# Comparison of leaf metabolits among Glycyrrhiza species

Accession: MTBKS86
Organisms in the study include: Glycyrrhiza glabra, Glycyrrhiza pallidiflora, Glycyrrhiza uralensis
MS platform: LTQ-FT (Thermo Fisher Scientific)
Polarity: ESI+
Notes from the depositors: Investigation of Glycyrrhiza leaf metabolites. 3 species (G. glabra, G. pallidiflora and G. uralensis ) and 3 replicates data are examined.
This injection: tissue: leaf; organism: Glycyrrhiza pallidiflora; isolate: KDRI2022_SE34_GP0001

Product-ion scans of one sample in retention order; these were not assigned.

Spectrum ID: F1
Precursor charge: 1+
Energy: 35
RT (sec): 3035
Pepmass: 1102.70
m/z (Th)  intensity
339.22  7
485.29  20
486.25  15
504.28  5
514.29  4
607.30  11
608.32  5
647.30  28
648.41  19
665.30  100
666.32  54
891.32  5
892.36  13
1043.44  12
1044.51  14
1083.57  18
1084.66  30

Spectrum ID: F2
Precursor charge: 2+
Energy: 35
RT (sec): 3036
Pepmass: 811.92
m/z (Th)  intensity
666.32  13
667.09  6
680.28  49
681.06  24
722.87  14
723.62  8
728.15  7
736.83  100
737.52  48
788.42  17
789.13  10
793.67  11
802.19  10
1066.51  8
1164.56  9
1165.57  20
1166.55  8
1222.56  8

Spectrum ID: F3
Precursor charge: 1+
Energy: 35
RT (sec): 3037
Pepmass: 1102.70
m/z (Th)  intensity
339.18  8
485.28  22
486.26  17
504.30  5
607.28  10
647.30  32
648.33  16
665.29  100
666.30  43
745.34  4
891.34  6
892.36  12
971.45  6
1043.39  14
1044.51  13
1083.58  20
1084.61  26

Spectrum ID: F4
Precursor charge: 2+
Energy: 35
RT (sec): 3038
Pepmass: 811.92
m/z (Th)  intensity
666.33  11
667.09  4
680.29  36
681.04  18
722.90  9
723.64  6
737.02  100
738.01  7
788.64  19
793.70  7
802.19  6
1066.52  6
1164.53  6
1165.55  15
1166.58  5
1222.62  5

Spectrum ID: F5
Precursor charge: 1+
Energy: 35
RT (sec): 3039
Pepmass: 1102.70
m/z (Th)  intensity
339.16  6
485.32  21
486.28  17
504.27  6
607.27  10
647.30  28
648.32  14
665.28  100
666.28  43
891.40  6
892.40  10
1043.45  15
1044.50  11
1083.58  21
1084.59  26

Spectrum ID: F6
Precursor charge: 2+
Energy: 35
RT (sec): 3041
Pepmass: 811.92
m/z (Th)  intensity
666.30  12
667.02  7
680.29  53
680.92  21
681.53  6
723.08  20
728.18  6
736.82  100
737.56  55
788.42  15
789.05  14
794.05  10
802.55  7
1066.56  8
1164.55  9
1165.56  20
1166.54  9
1222.60  10

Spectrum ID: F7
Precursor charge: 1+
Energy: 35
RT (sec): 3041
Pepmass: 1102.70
m/z (Th)  intensity
339.14  7
485.30  22
486.29  16
504.22  5
607.30  9
632.36  4
647.31  27
648.33  14
665.27  100
666.28  40
891.39  6
892.39  11
970.49  5
1043.38  13
1044.52  12
1083.56  24
1084.60  27

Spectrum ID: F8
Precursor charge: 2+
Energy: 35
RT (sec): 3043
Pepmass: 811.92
m/z (Th)  intensity
666.43  12
667.11  6
680.28  51
681.03  21
723.04  17
728.60  5
736.81  100
737.53  46
788.62  26
793.77  13
801.92  5
802.54  6
1065.50  4
1066.52  9
1164.50  8
1165.56  20
1166.62  7
1222.61  8

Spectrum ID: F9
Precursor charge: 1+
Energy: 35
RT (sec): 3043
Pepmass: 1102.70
m/z (Th)  intensity
339.18  8
485.32  22
486.27  17
504.28  5
607.28  10
608.31  5
647.31  26
648.30  18
665.29  100
666.30  59
891.41  7
892.35  11
893.46  5
970.45  5
1043.43  13
1044.54  14
1083.60  23
1084.68  30

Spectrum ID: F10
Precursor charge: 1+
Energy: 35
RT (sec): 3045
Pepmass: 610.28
m/z (Th)  intensity
195.13  14
236.22  6
365.33  11
366.34  4
368.31  10
397.33  89
398.32  21
436.18  14
448.28  100
449.25  24
577.30  19
578.31  7

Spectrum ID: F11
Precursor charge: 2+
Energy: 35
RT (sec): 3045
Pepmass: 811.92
m/z (Th)  intensity
666.52  14
680.36  39
680.98  12
723.08  12
728.57  4
737.04  100
738.01  8
788.37  11
789.02  8
793.75  7
802.17  5
1066.51  5
1164.47  6
1165.51  13
1166.54  7
1222.57  5

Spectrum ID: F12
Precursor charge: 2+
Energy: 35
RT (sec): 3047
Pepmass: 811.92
m/z (Th)  intensity
666.27  9
667.02  5
680.30  36
680.92  18
681.53  4
723.07  14
737.05  100
738.02  9
788.37  10
789.03  11
793.69  7
794.54  5
802.22  6
1066.50  6
1164.52  6
1165.55  14
1166.53  7
1222.57  6

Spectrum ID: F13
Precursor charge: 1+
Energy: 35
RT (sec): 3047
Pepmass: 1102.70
m/z (Th)  intensity
339.18  7
485.33  24
486.30  17
607.27  11
608.25  5
647.26  30
648.33  16
665.30  100
666.31  49
891.35  5
892.39  11
893.49  4
971.50  5
989.44  5
1043.45  12
1044.51  13
1083.62  21
1084.68  29

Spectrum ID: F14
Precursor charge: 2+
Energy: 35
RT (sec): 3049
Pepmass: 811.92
m/z (Th)  intensity
666.59  11
680.29  35
681.03  18
723.07  12
737.01  100
737.98  7
788.61  18
793.72  9
1066.52  5
1164.50  6
1165.57  13
1166.56  5
1222.63  5

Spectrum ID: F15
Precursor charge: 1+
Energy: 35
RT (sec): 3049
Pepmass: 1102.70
m/z (Th)  intensity
339.15  6
391.19  4
485.32  22
486.27  16
504.22  5
607.29  10
647.28  27
648.40  17
665.29  100
666.30  37
891.33  8
892.37  10
971.43  5
1043.38  13
1044.45  11
1083.61  22
1084.67  26

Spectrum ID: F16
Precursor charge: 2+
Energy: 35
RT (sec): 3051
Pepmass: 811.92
m/z (Th)  intensity
666.28  8
667.03  5
680.26  34
681.05  19
722.83  9
723.55  6
737.02  100
738.00  7
788.36  11
789.09  10
794.10  7
802.26  7
1066.52  6
1164.54  6
1165.58  14
1166.54  7
1222.54  6

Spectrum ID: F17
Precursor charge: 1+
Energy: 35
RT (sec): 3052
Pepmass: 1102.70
m/z (Th)  intensity
339.22  7
391.23  4
485.30  20
486.25  18
607.25  10
608.38  5
647.30  30
648.34  17
665.28  100
666.39  52
891.47  8
892.39  10
971.54  5
1043.43  11
1044.51  15
1083.56  19
1084.69  28

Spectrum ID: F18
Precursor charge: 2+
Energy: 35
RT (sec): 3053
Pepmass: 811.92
m/z (Th)  intensity
666.22  10
667.02  5
680.23  31
680.89  19
681.58  5
722.80  8
723.56  7
737.03  100
738.01  8
788.64  17
793.73  5
802.19  6
1066.54  5
1164.53  6
1165.55  13
1166.55  7
1222.60  5

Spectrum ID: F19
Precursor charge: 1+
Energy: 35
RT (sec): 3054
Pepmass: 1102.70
m/z (Th)  intensity
339.22  8
485.31  22
486.28  16
607.31  9
632.32  4
647.31  30
648.39  13
665.31  100
666.34  31
891.50  7
892.41  10
971.48  4
1043.50  14
1044.44  10
1083.62  18
1084.60  23

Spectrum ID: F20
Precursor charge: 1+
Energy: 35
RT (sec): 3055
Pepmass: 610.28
m/z (Th)  intensity
195.10  14
236.14  7
365.29  11
368.24  10
397.26  86
398.30  21
436.12  15
448.21  100
449.24  26
577.28  19
578.38  9

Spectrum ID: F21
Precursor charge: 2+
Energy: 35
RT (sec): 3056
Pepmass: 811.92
m/z (Th)  intensity
666.61  17
680.29  52
681.06  30
722.86  12
723.55  9
728.45  5
736.82  100
737.53  64
788.36  15
789.07  16
793.79  11
794.61  5
802.60  8
1066.51  8
1164.53  8
1165.55  22
1166.53  11
1222.62  9

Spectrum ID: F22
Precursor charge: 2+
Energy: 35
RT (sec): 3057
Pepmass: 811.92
m/z (Th)  intensity
666.24  9
667.00  5
680.28  35
681.03  17
722.81  8
723.52  5
736.99  100
737.97  10
788.61  19
794.10  8
802.22  8
1066.53  6
1164.62  7
1165.59  14
1166.60  6
1222.60  6

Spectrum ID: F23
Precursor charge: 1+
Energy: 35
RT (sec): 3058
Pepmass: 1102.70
m/z (Th)  intensity
339.17  7
485.33  21
486.28  15
504.28  5
607.27  10
647.32  31
648.35  10
665.28  100
666.28  31
891.43  6
892.40  10
970.35  4
1043.39  14
1044.45  7
1083.57  24
1084.67  20

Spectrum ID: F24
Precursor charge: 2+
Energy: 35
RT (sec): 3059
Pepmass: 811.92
m/z (Th)  intensity
666.27  12
666.99  13
680.49  78
681.44  9
723.13  21
728.18  7
736.81  100
737.54  80
788.64  29
793.80  13
802.27  9
1065.64  7
1066.56  9
1164.64  10
1165.57  18
1166.54  16
1222.60  9
1223.61  6

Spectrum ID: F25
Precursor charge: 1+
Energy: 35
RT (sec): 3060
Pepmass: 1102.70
m/z (Th)  intensity
339.10  7
485.25  21
486.25  17
504.22  5
607.31  12
608.35  6
647.30  31
648.40  16
665.29  100
666.38  62
891.37  5
892.41  11
971.46  6
989.46  4
1043.42  13
1044.52  18
1083.62  20
1084.59  32

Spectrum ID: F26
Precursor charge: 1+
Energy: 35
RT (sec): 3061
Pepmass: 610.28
m/z (Th)  intensity
195.11  14
236.20  8
365.23  11
366.23  6
368.23  10
397.28  85
398.30  31
436.21  15
437.28  5
448.24  100
449.24  37
577.31  17
578.29  11

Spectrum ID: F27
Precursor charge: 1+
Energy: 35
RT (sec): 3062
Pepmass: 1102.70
m/z (Th)  intensity
339.15  7
485.31  22
486.28  14
504.31  4
607.28  11
647.33  29
648.33  14
665.32  100
666.41  42
891.45  6
892.39  9
971.50  5
1043.43  13
1044.44  12
1083.61  18
1084.59  28

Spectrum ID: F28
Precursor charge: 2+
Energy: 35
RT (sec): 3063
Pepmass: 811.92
m/z (Th)  intensity
666.25  13
667.07  7
680.28  50
681.05  23
722.82  12
723.52  8
736.86  100
737.58  45
788.59  27
793.66  13
802.22  8
995.48  4
1065.45  4
1066.49  8
1164.52  8
1165.55  20
1166.56  9
1222.62  7

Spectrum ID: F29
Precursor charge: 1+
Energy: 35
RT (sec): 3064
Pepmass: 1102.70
m/z (Th)  intensity
339.22  7
485.30  23
486.25  18
504.24  6
536.08  5
607.26  10
608.36  5
647.31  30
648.29  16
665.29  100
666.31  48
891.39  6
892.38  9
970.36  4
1043.41  15
1044.49  10
1083.57  19
1084.60  27

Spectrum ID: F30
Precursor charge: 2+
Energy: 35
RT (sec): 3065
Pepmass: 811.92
m/z (Th)  intensity
666.32  15
667.12  7
680.28  52
681.01  33
722.84  12
723.52  11
728.17  6
736.82  100
737.53  71
788.37  17
789.09  18
793.75  12
802.59  7
1066.55  8
1164.54  10
1165.55  22
1166.57  13
1222.62  7

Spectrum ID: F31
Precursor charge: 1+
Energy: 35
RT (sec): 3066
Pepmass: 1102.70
m/z (Th)  intensity
339.24  7
485.38  24
486.34  15
504.27  5
607.30  11
608.38  8
647.32  30
648.32  22
665.29  100
666.29  59
891.38  8
892.40  11
893.45  4
971.47  5
1043.42  12
1044.47  19
1083.71  19
1084.63  27

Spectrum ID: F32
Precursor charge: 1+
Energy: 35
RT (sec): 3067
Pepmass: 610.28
m/z (Th)  intensity
195.09  14
236.21  5
365.29  11
366.26  5
368.22  10
397.24  82
398.25  26
436.16  14
448.24  100
449.22  31
577.26  18
578.27  10

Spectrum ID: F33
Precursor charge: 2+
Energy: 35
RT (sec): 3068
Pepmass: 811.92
m/z (Th)  intensity
666.27  14
667.03  10
680.30  51
681.02  27
723.11  22
728.56  6
736.81  100
737.53  65
788.62  25
793.79  12
794.67  5
802.23  10
1065.52  5
1066.54  8
1164.52  9
1165.56  22
1166.57  11
1222.56  8

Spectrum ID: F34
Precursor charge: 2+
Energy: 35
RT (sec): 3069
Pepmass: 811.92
m/z (Th)  intensity
666.33  14
667.07  5
680.29  48
681.07  22
722.84  12
723.59  6
728.17  6
736.84  100
737.60  37
788.42  17
789.11  9
793.77  10
802.49  6
1066.50  8
1164.56  8
1165.58  20
1166.58  7
1222.63  7

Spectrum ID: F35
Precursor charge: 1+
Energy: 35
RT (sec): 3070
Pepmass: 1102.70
m/z (Th)  intensity
339.23  7
485.31  22
486.30  16
504.30  5
607.27  9
647.30  26
648.29  20
665.31  100
666.32  50
891.56  8
892.48  11
970.44  5
971.45  5
1043.44  13
1044.43  14
1083.63  18
1084.72  30

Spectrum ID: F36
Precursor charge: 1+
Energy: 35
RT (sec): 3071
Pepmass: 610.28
m/z (Th)  intensity
195.10  14
236.15  8
365.25  10
366.24  6
368.18  11
369.29  5
397.26  80
398.26  43
436.22  13
437.24  5
448.25  100
449.21  48
577.28  16
578.28  16
592.26  4

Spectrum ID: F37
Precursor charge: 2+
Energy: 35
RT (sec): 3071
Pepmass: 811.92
m/z (Th)  intensity
666.34  10
680.34  40
681.11  15
723.08  13
737.03  100
737.98  7
788.33  12
789.06  9
793.72  7
802.29  6
1066.51  6
1164.47  6
1165.55  15
1166.56  6
1222.61  7

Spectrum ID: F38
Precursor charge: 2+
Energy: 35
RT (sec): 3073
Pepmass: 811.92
m/z (Th)  intensity
666.73  19
680.29  53
681.02  27
722.90  15
723.59  7
728.16  7
736.83  100
737.52  59
788.42  19
789.11  12
793.74  10
794.67  4
802.22  9
1066.50  10
1164.63  9
1165.56  17
1166.56  9
1222.62  9

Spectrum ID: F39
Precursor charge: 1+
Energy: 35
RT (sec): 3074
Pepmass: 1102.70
m/z (Th)  intensity
339.13  8
485.37  25
486.30  19
487.27  6
504.26  6
607.30  10
647.30  32
648.33  19
665.28  100
666.39  67
891.36  7
892.42  14
971.40  8
989.40  6
1043.42  11
1044.40  18
1083.63  18
1084.60  34

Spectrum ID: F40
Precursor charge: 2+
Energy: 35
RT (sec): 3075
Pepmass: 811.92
m/z (Th)  intensity
666.29  13
667.03  6
680.26  50
680.92  17
681.55  5
722.85  13
723.59  6
728.14  7
736.81  100
737.53  51
788.59  25
793.94  7
802.17  9
1066.52  8
1164.53  8
1165.58  21
1166.59  7
1222.61  7

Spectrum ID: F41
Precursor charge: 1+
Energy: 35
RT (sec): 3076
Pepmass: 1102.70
m/z (Th)  intensity
339.17  6
485.31  22
486.26  15
504.28  5
607.27  8
647.31  31
648.31  14
665.30  100
666.30  37
891.40  7
892.38  11
970.45  4
971.51  5
1043.37  14
1044.41  8
1083.64  23
1084.63  25

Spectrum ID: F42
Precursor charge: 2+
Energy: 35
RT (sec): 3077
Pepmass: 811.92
m/z (Th)  intensity
666.24  11
667.03  6
680.25  47
681.06  24
722.83  15
723.59  6
728.20  6
736.78  100
737.53  48
788.59  27
793.77  11
802.25  11
995.46  5
1066.50  9
1164.56  9
1165.59  19
1166.56  7
1222.60  9

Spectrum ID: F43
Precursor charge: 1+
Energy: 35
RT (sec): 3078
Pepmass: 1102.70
m/z (Th)  intensity
339.12  6
485.31  20
486.28  14
504.26  4
607.32  9
647.33  26
648.31  10
665.29  100
666.33  27
891.48  7
892.40  10
970.50  4
1043.41  12
1044.44  10
1083.61  21
1084.58  19

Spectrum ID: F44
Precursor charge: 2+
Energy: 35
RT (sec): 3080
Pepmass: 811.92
m/z (Th)  intensity
666.32  14
667.13  6
680.28  51
681.04  23
722.88  13
723.59  7
728.46  7
736.82  100
737.53  52
788.59  25
793.70  10
802.28  10
1065.52  5
1066.51  8
1164.56  8
1165.55  20
1166.55  7
1222.56  8

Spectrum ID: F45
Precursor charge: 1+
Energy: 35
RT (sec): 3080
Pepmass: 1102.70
m/z (Th)  intensity
339.17  5
391.25  4
485.30  22
486.31  14
504.27  5
607.26  10
608.24  4
647.32  26
648.47  14
665.30  100
666.29  43
891.44  7
892.39  11
971.51  6
1043.40  13
1044.52  10
1083.57  21
1084.68  25

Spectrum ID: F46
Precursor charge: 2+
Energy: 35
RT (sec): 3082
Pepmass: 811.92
m/z (Th)  intensity
666.65  16
679.88  10
680.60  54
681.59  7
722.87  12
723.60  8
728.17  7
736.89  100
737.56  43
788.38  13
789.08  14
793.73  9
802.21  8
1066.48  8
1164.50  8
1165.54  20
1166.57  9
1222.60  8

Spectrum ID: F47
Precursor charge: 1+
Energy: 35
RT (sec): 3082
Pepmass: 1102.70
m/z (Th)  intensity
339.20  8
485.32  23
486.27  16
504.27  5
607.30  9
647.27  32
648.31  13
665.30  100
666.33  39
891.42  6
892.33  9
893.37  5
1043.42  15
1044.46  9
1083.60  22
1084.62  23

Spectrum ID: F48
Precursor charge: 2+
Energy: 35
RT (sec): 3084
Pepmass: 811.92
m/z (Th)  intensity
666.28  12
667.04  6
680.27  47
681.07  25
722.85  12
723.55  8
728.18  6
736.81  100
737.43  38
738.07  11
788.55  24
793.70  10
802.19  10
1066.49  8
1164.57  8
1165.55  20
1166.56  8
1222.61  8

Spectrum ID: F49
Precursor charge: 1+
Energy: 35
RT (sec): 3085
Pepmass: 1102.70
m/z (Th)  intensity
339.16  7
485.24  23
486.25  18
504.30  5
607.32  9
608.33  7
647.28  26
648.33  23
665.30  100
666.29  64
891.34  8
892.46  13
893.52  6
971.45  6
1043.50  11
1044.43  17
1083.60  17
1084.67  34

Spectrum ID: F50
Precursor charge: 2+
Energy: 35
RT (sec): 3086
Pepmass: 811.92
m/z (Th)  intensity
666.27  14
667.07  7
680.26  49
681.03  26
722.87  12
723.57  9
727.85  5
728.63  5
736.82  100
737.55  57
788.60  26
793.72  10
802.25  10
1066.54  8
1164.53  9
1165.58  21
1166.60  10
1222.58  9

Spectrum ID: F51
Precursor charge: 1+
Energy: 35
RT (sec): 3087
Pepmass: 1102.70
m/z (Th)  intensity
339.21  7
485.26  25
486.24  20
607.33  10
608.33  6
647.29  30
648.32  19
665.30  100
666.33  51
891.41  6
892.41  13
893.41  4
971.46  5
989.40  4
1043.44  14
1044.43  12
1083.56  21
1084.63  35

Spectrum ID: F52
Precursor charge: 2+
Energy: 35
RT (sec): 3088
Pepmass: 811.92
m/z (Th)  intensity
666.31  13
667.05  5
680.28  52
681.05  29
722.88  13
723.58  8
736.83  100
737.55  59
788.33  15
789.06  16
793.70  11
802.21  8
1066.49  9
1164.48  9
1165.53  21
1166.55  9
1222.56  10
1223.61  5

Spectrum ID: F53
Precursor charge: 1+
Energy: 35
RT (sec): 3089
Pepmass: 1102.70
m/z (Th)  intensity
339.18  5
485.32  22
486.24  16
504.25  5
607.27  10
608.38  5
647.32  28
648.33  17
665.28  100
666.32  39
891.36  6
892.37  9
970.48  4
971.49  4
1043.47  14
1044.44  11
1083.60  21
1084.58  27

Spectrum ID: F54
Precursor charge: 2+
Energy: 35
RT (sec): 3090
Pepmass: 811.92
m/z (Th)  intensity
666.26  12
667.07  8
680.29  53
680.93  26
681.54  7
722.80  13
723.56  9
736.81  100
737.53  68
788.35  16
789.05  15
793.71  11
802.22  9
1066.50  10
1164.62  10
1165.56  17
1166.53  10
1222.65  8

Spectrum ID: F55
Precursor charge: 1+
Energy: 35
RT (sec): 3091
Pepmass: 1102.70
m/z (Th)  intensity
339.16  6
485.34  23
486.28  13
607.31  9
608.26  5
647.31  29
648.29  14
665.29  100
666.32  42
834.32  4
891.41  5
892.38  11
971.53  5
1043.44  14
1044.48  12
1083.59  19
1084.69  26

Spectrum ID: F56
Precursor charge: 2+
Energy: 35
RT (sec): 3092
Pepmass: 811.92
m/z (Th)  intensity
666.22  13
667.05  10
680.49  80
681.53  7
723.11  23
728.09  7
736.82  100
737.56  69
788.42  17
789.04  15
793.76  11
794.54  7
802.31  13
1066.54  9
1164.51  9
1165.61  23
1166.58  10
1222.60  9

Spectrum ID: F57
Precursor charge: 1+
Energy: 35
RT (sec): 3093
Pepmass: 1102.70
m/z (Th)  intensity
339.18  5
485.34  21
486.27  15
504.22  4
607.31  11
608.41  5
647.32  28
648.35  12
665.27  100
666.27  41
745.35  5
891.38  6
892.41  12
1043.39  14
1044.47  10
1083.62  22
1084.62  25

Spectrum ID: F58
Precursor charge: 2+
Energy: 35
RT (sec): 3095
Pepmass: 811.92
m/z (Th)  intensity
666.27  10
680.27  35
681.04  18
722.87  10
723.61  5
728.12  5
736.99  100
738.03  7
788.59  18
793.69  7
802.26  9
1066.47  6
1164.53  6
1165.56  13
1166.54  6
1222.55  5

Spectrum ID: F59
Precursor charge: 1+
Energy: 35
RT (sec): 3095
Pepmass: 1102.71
m/z (Th)  intensity
339.10  7
485.31  26
486.31  19
487.26  5
504.27  5
607.29  10
608.41  5
647.30  29
648.32  19
665.30  100
666.31  67
892.40  13
893.41  4
971.53  6
1043.42  11
1044.42  16
1083.57  15
1084.61  29

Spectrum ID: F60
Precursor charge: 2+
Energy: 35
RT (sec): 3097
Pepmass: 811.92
m/z (Th)  intensity
666.26  16
667.07  8
680.29  54
681.03  29
722.88  13
723.60  7
728.54  6
736.83  100
737.53  60
788.37  17
789.09  17
794.08  11
802.21  10
1066.57  8
1164.51  9
1165.54  23
1166.54  10
1222.59  9

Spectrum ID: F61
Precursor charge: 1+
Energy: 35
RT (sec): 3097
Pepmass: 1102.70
m/z (Th)  intensity
339.18  7
485.32  25
486.28  18
504.31  5
607.30  10
608.32  7
647.32  29
648.34  22
665.29  100
666.37  70
891.55  6
892.48  10
893.36  5
971.47  6
1043.49  10
1044.49  21
1083.59  17
1084.68  36

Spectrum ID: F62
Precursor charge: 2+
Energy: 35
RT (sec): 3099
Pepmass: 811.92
m/z (Th)  intensity
666.31  10
667.09  4
680.34  38
681.10  15
722.87  9
723.61  5
728.14  5
737.01  100
738.00  7
788.40  11
789.05  9
793.81  8
802.21  5
1066.50  6
1164.55  6
1165.54  13
1166.54  6
1222.55  6

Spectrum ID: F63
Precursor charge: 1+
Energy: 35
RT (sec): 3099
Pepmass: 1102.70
m/z (Th)  intensity
339.16  6
485.33  20
486.29  14
504.25  4
607.28  9
647.34  27
648.37  11
665.29  100
666.29  26
891.36  6
892.36  10
1043.37  14
1044.51  7
1083.55  22
1084.61  22

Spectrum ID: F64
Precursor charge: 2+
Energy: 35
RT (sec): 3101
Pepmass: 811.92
m/z (Th)  intensity
666.24  12
667.06  8
680.28  48
681.03  30
722.86  11
723.54  10
728.15  6
736.84  100
737.53  64
788.63  28
794.07  10
802.19  9
1066.51  7
1164.58  9
1165.55  20
1166.55  10
1222.62  9
1223.65  4

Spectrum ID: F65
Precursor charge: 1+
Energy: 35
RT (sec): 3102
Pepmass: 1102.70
m/z (Th)  intensity
339.20  5
485.30  20
486.26  12
504.30  5
607.31  9
632.37  4
647.30  28
648.31  8
665.29  100
666.39  22
891.40  5
892.37  10
970.49  5
1043.47  13
1044.45  6
1083.59  22
1084.57  18

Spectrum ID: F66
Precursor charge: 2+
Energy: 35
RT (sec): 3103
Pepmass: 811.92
m/z (Th)  intensity
666.29  10
667.03  4
680.27  38
680.93  14
722.91  11
737.01  100
737.98  6
788.40  13
789.11  7
793.76  8
802.24  7
1066.49  6
1164.65  8
1165.57  13
1166.57  6
1222.61  6

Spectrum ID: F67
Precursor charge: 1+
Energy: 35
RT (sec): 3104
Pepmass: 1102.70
m/z (Th)  intensity
339.17  6
391.23  4
485.27  22
486.25  15
504.23  4
607.28  11
647.32  27
648.31  13
665.28  100
666.30  39
891.39  6
892.42  10
970.44  6
971.57  6
1043.42  15
1044.54  10
1083.59  21
1084.69  27

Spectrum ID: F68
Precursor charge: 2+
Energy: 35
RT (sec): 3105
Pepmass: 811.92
m/z (Th)  intensity
666.26  8
667.08  5
680.45  49
681.42  5
723.09  12
728.54  4
737.02  100
738.00  8
788.41  12
789.19  10
793.73  8
802.57  5
1066.54  6
1164.66  7
1165.56  13
1166.55  6
1222.63  5

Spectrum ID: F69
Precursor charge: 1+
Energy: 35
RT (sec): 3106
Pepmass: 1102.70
m/z (Th)  intensity
339.23  6
485.31  22
486.29  15
504.25  5
607.26  10
647.32  31
648.33  13
665.28  100
666.32  35
891.42  8
892.40  10
970.49  4
1043.43  14
1044.53  8
1083.61  22
1084.58  24

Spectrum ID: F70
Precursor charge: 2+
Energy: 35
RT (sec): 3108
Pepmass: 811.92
m/z (Th)  intensity
666.30  14
667.07  5
680.28  51
681.03  25
722.85  13
723.62  7
728.15  6
736.81  100
737.52  51
788.59  27
793.72  11
794.52  5
802.21  9
1066.53  9
1164.52  9
1165.54  20
1166.54  9
1222.56  8

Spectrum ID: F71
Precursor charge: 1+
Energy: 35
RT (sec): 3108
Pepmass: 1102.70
m/z (Th)  intensity
339.19  6
485.28  25
486.25  22
504.27  6
607.29  8
608.38  7
647.28  29
648.33  21
665.29  100
666.29  74
892.37  12
893.45  6
971.53  5
989.62  5
1043.41  10
1044.33  16
1083.58  14
1084.57  32

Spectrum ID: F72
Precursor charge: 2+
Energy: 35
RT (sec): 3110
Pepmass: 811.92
m/z (Th)  intensity
666.32  14
667.08  6
680.29  51
681.03  23
722.87  14
723.64  7
728.19  7
736.82  100
737.52  50
788.60  27
793.73  11
794.55  5
802.53  6
1066.54  7
1164.53  9
1165.55  20
1166.52  9
1222.62  9

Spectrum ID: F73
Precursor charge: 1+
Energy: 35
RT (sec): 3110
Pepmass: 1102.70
m/z (Th)  intensity
339.14  7
485.33  21
486.28  16
504.32  4
607.28  9
608.30  6
647.30  25
648.31  17
665.27  100
666.30  58
891.35  5
892.35  11
970.47  4
971.50  6
1043.47  9
1044.51  16
1083.60  17
1084.66  33

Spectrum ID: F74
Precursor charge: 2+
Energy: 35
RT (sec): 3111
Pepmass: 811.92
m/z (Th)  intensity
666.30  14
667.10  7
680.29  53
681.01  26
723.09  19
728.14  6
736.81  100
737.51  58
788.59  26
789.46  4
793.77  11
802.25  8
1065.49  5
1066.52  8
1164.61  10
1165.61  19
1166.59  8
1222.56  9
